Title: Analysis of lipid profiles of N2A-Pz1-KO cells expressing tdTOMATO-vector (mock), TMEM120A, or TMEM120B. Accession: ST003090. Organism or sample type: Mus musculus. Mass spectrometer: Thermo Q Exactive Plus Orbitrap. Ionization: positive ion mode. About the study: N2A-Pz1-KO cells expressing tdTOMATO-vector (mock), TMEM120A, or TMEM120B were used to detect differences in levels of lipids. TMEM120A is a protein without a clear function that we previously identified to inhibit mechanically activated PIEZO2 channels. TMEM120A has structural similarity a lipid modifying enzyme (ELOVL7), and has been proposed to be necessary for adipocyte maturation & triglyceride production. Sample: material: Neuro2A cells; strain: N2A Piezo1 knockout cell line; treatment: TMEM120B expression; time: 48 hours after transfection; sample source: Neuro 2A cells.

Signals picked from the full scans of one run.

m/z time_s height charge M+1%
950.837 944 1.0e5 1 79
738.696 944 9.8e4 - -
670.670 944 8.1e4 - -
762.586 945 1.3e5 1 38
536.540 945 1.2e5 - -
914.793 945 1.1e5 - -
738.617 945 1.0e5 - -
931.791 945 1.5e5 1 40
840.760 945 9.6e4 - -
856.723 945 8.4e4 1 59
817.688 945 8.2e4 1 51
812.732 946 7.2e5 1 54
828.764 946 2.1e5 - -
790.691 946 1.5e5 1 47
907.777 946 1.1e5 - -
768.707 946 8.2e4 1 76
978.785 946 1.4e5 - -
896.826 947 2.2e5 1 58
542.550 947 1.6e5 - -
810.754 947 1.2e5 - -
923.846 947 1.0e5 - -
958.810 947 3.2e5 - -
829.767 947 1.3e5 1 31
745.631 947 1.0e5 1 56
754.728 947 8.2e4 - -
854.779 948 1.9e5 - -
778.691 948 1.8e5 1 53
568.566 948 1.2e5 - -
838.748 948 5.8e5 1 58
922.842 948 1.6e5 - -
877.782 949 8.2e5 1 56
668.663 949 3.2e5 - -
871.742 949 2.5e5 - -
906.775 949 1.9e5 - -
1004.801 949 1.5e5 - -
909.829 949 1.0e5 - -
524.540 949 2.0e5 1 32
691.659 949 1.6e5 1 49
804.706 949 9.3e4 - -
668.588 949 8.2e4 - -
1000.801 949 8.0e4 1 63
731.652 950 2.6e5 1 46
836.769 950 1.1e5 - -
855.783 950 1.1e5 - -
736.659 950 9.5e4 1 49
870.738 950 4.4e5 - -
507.513 950 1.2e5 1 37
1005.805 950 1.1e5 - -
666.581 951 6.5e5 1 47
667.659 951 6.2e5 - -
1008.834 951 2.6e5 1 73
551.559 951 2.5e5 1 19
649.648 951 2.4e5 1 41
566.912 951 2.3e5 - -
689.641 951 2.1e5 - -
824.769 951 1.5e5 - -
850.785 951 1.2e5 - -
758.670 951 8.8e4 - -
750.675 951 8.4e4 1 60
778.727 951 1.9e5 - -
353.174 951 9.4e4 - -
979.789 951 9.4e4 - -
694.678 951 8.1e4 - -
692.597 952 4.4e5 1 52
771.646 952 1.9e5 1 39
864.764 952 1.3e5 1 54
550.555 952 5.7e5 - -
1055.588 952 1.7e5 1 63
533.529 952 1.7e5 - -
757.667 952 1.6e5 - -
768.696 953 1.9e5 - -
693.675 953 1.6e5 - -
430.888 953 8.6e4 - -
872.743 953 8.5e4 - -
684.686 954 7.2e5 1 52
710.701 954 3.8e5 1 52
690.644 954 1.0e5 - -
715.657 954 7.9e4 1 58
779.731 954 1.3e5 - -
1155.582 954 8.0e4 - -
584.597 955 4.1e5 1 48
922.769 955 1.4e5 - -
754.691 955 2.8e5 1 56
576.571 955 1.6e5 - -
797.662 956 1.1e5 - -
828.728 956 8.9e4 1 56
686.692 956 8.6e4 - -
798.677 956 1.6e5 - -
565.555 957 2.9e5 1 40
611.616 957 9.7e4 - -
538.555 957 9.3e4 - -
587.536 958 3.8e5 - -
626.607 958 3.4e5 1 43
861.751 958 1.2e5 - -
541.546 958 9.3e4 - -
856.795 958 5.4e5 1 56
896.790 958 3.3e5 1 58
884.755 958 1.0e5 1 44
908.791 959 1.8e5 1 56
923.772 959 9.5e4 - -
